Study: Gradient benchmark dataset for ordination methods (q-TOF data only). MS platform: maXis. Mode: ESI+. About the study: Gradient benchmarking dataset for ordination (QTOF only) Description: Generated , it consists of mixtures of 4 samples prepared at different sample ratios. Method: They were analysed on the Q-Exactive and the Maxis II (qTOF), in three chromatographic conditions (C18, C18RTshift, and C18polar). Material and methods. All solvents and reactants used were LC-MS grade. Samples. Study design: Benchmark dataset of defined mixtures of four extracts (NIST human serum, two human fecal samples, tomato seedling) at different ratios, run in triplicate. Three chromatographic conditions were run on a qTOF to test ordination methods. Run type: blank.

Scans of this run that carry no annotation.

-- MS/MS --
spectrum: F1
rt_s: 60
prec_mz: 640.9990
602.022|1000 582.017|164 637.974|142 603.030|128
517.989|120 542.013|111 186.962|93 562.011|85
619.982|85 125.991|78 617.962|70 351.948|69
622.035|65 543.012|62 338.209|61 115.039|59
540.000|58 287.953|57 413.982|56 583.030|55
206.953|55 475.996|53

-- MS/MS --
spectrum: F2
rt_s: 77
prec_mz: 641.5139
602.020|1000 603.016|158 518.009|127 582.014|101
435.983|85 540.009|77 562.016|68 456.004|62
583.022|61 601.967|57 541.011|49 393.969|48
637.968|48 541.992|46 204.980|45 599.946|44
340.224|39 519.007|38 457.977|37 617.946|37
537.998|33 622.044|33

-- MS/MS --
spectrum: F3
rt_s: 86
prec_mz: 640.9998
602.023|1000 582.011|201 603.027|172 540.006|125
518.017|108 542.014|94 455.988|80 617.956|69
477.981|66 637.979|62 417.966|53 619.982|52
637.944|49 604.055|46 391.974|43 316.937|37
630.991|37 541.969|36 329.963|36 482.991|35
287.941|35 398.984|35

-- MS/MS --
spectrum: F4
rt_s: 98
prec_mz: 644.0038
644.005|1000 602.026|977 582.014|152 583.023|121
518.014|108 603.023|107 168.000|95 617.957|92
540.010|74 622.042|69 561.999|65 531.971|63
467.862|61 223.177|57 541.006|55 640.956|55
641.495|55 413.873|55 542.002|55 456.008|54
542.041|54 393.968|51

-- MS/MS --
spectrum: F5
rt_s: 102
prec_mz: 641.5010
602.026|1000 517.999|83 603.037|76 639.981|72
582.001|69 540.022|61 371.967|49 455.995|48
542.012|47 520.024|46 601.952|46 519.017|36
522.002|36 352.037|33 562.016|33 413.263|32
637.984|30 488.777|29 331.903|29 371.019|28
500.011|28 393.982|28

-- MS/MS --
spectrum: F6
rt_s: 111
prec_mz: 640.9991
602.024|1000 603.029|110 582.016|101 455.980|87
540.006|83 637.974|66 601.961|51 583.041|47
373.965|46 327.976|45 331.946|43 617.959|43
393.962|42 450.895|42 395.012|40 519.005|37
622.035|36 331.217|36 619.971|35 154.006|34
457.990|34 477.993|34

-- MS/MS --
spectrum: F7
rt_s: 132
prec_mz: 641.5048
602.024|1000 603.029|120 582.008|117 637.975|85
597.952|61 332.944|48 562.017|46 435.988|45
217.080|43 538.010|39 617.973|39 541.003|38
415.971|36 106.045|36 540.003|35 601.903|35
248.970|35 288.926|35 290.857|34 389.014|34
517.991|34 455.978|34

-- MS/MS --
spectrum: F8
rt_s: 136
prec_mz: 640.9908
602.024|1000 540.010|162 538.009|127 582.026|118
603.026|108 517.999|107 455.983|89 499.998|84
371.970|84 373.960|67 637.956|67 617.977|59
583.024|57 599.956|56 577.958|55 311.004|53
331.954|53 522.037|52 268.980|50 334.219|49
579.970|49 453.173|49

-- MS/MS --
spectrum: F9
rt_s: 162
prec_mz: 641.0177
602.019|1000 582.019|215 603.021|180 518.005|154
562.014|99 540.000|97 455.984|92 373.967|86
619.969|77 637.974|69 393.979|68 542.007|62
501.999|61 480.995|58 359.954|54 519.996|54
195.025|49 343.145|49 125.990|48 266.932|46
309.993|45 475.992|45

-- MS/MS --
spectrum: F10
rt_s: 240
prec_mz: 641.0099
602.020|1000 603.031|145 455.990|108 637.965|103
582.016|98 601.964|80 622.029|80 617.963|76
518.014|74 270.137|68 393.960|61 537.999|60
388.867|56 583.021|56 351.216|55 517.954|55
371.969|55 150.895|54 185.946|53 222.984|53
635.997|53 415.991|51

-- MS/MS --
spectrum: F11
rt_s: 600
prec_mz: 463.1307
225.044|1000 299.062|910 300.061|422 226.045|236
223.064|232 281.050|212 285.010|177 301.063|159
207.031|148 355.066|105 209.034|93 265.024|90
286.014|83 227.041|82 167.054|68 302.056|66
324.988|66 317.257|64 328.861|60 229.024|58
127.052|56 318.803|55

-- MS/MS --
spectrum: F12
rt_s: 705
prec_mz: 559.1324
559.131|1000 223.065|63 285.008|50 226.056|48
225.059|48 357.074|42 225.039|40 260.931|40
301.065|39 286.008|38 405.339|36 268.996|33
300.854|32 300.070|31 287.004|30 492.785|30
269.977|29 326.036|29 148.081|27 228.037|27

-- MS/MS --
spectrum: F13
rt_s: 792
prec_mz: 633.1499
633.153|1000 223.062|141 356.062|105 301.061|100
357.076|86 225.039|82 355.069|79 123.077|68
256.226|62 373.088|58 283.054|57 477.419|57
363.027|56 414.020|56 488.418|56 190.908|56
530.768|55 267.058|54

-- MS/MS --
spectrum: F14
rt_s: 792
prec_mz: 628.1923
355.070|1000 223.065|857 299.062|768 285.007|606
356.069|518 225.046|375 359.031|362 300.066|247
224.067|234 286.011|163 625.039|153 281.050|143
371.108|138 226.045|130 361.027|114 301.071|111
266.994|107 297.078|92 360.029|90 303.016|86
207.035|82 357.052|82

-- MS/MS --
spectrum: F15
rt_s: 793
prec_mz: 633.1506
633.150|1000 357.067|61 300.067|61 285.010|61
301.063|55 225.059|54 299.057|50 359.030|42
374.082|39 288.007|39 223.067|36 167.052|35
287.008|34 358.064|34 373.102|32 224.068|29
302.058|29 361.018|27 356.070|27 375.065|26
342.023|26 268.996|24

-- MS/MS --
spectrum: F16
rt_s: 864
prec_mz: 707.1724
707.172|1000 597.486|258 134.985|207 575.499|180
357.066|168 359.025|115 355.071|98 301.061|87
224.065|72 356.072|72 360.033|70 223.063|66
197.074|64 119.081|52 430.101|49 287.006|45
365.166|45 263.207|44 140.068|43 288.016|43
574.494|43 87.043|42

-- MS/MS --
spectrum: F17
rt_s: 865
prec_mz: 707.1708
707.168|1000 299.066|96 361.029|86 223.061|84
225.062|82 357.068|74 356.073|63 134.980|61
301.060|56 431.099|54 575.505|52 360.029|49
597.487|48 355.073|46 358.072|40 359.041|39
287.008|37 302.063|36 373.100|35 168.056|32
300.055|29 227.053|28

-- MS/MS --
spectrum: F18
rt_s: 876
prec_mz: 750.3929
709.378|1000 710.385|597 711.379|463 712.376|194
711.301|50 284.818|49 169.037|39 323.270|38
709.245|38 576.478|37 117.092|37 140.070|35
402.725|35 408.238|33 208.122|32 587.400|29

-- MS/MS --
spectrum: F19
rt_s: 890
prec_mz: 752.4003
709.381|1000 711.378|618 710.385|523 712.379|235
713.393|77 693.350|42 693.297|32 694.360|31
695.352|23

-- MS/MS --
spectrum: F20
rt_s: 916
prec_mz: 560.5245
560.522|1000 247.073|22 216.012|18 359.011|17
282.278|15 191.066|15

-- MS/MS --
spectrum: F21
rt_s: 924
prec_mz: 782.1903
782.190|1000 184.071|162 356.070|154 301.060|123
358.063|106 223.063|93 226.054|88 372.111|70
359.070|66 361.028|66 375.083|62 288.009|61
357.067|57 227.021|53 302.058|52 225.055|51
285.009|50 347.237|47 363.031|46 299.063|42
355.078|42 122.075|42

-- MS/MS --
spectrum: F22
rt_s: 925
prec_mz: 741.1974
299.062|1000 359.029|471 239.096|444 167.056|323
281.052|227 300.065|226 355.071|224 415.037|201
225.042|170 285.008|154 344.976|153 301.061|145
429.088|128 149.045|113 360.031|111 241.093|94
341.018|94 343.003|89 326.959|79 169.053|78
416.042|74 361.031|69

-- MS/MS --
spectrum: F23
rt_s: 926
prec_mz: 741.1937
299.061|1000 359.030|624 167.055|414 239.095|359
360.026|265 225.041|239 301.063|216 285.010|207
300.065|204 415.046|183 149.047|155 361.027|138
344.981|131 281.053|115 240.090|108 429.088|98
355.072|97 328.978|82 345.974|81 418.996|80
302.073|74 342.994|73

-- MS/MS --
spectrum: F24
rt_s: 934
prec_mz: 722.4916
495.263|1000 551.323|782 607.393|726 552.330|485
685.430|449 608.397|382 496.268|272 439.199|215
663.455|214 664.454|188 495.206|109 497.275|98
665.451|77 148.999|66 441.218|62 685.339|62
399.992|58 553.309|53 551.243|52 609.409|47
427.202|46 439.134|45

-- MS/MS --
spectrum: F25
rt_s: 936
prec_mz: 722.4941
551.327|1000 495.268|806 607.392|619 685.432|378
663.452|328 552.332|318 608.394|273 496.270|264
439.204|181 664.455|141 609.398|61 497.271|51
553.330|49 607.324|48 440.209|45 148.996|39
665.451|23 665.493|23 496.202|21

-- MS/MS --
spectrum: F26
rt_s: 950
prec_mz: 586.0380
558.019|1000 455.989|175 559.001|117 475.992|90
393.967|73 111.081|70 494.003|69 268.991|68
351.954|64 540.023|64 411.975|58 349.232|57
571.462|55 137.058|54 560.035|52 144.001|52
286.931|52 193.083|51 223.102|51 149.125|49
125.993|48 311.946|48

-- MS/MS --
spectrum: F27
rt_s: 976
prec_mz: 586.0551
558.018|1000 476.003|135 331.946|88 493.987|85
309.944|84 559.027|83 475.948|80 455.993|75
269.933|72 433.990|72 285.950|68 284.290|65
557.910|65 123.039|64 413.971|64 393.973|60
538.015|59 391.960|57 310.966|55 245.043|55
421.224|55 265.099|54

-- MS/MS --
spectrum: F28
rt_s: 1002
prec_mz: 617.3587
540.011|1000 615.584|836 219.173|524 475.995|315
558.006|269 477.992|266 415.965|165 457.988|154
455.996|153 393.945|134 221.150|125 329.950|125
371.016|122 151.148|120 253.140|115 220.173|114
259.169|113 205.108|112 299.275|112 351.123|111
333.951|109 478.986|107
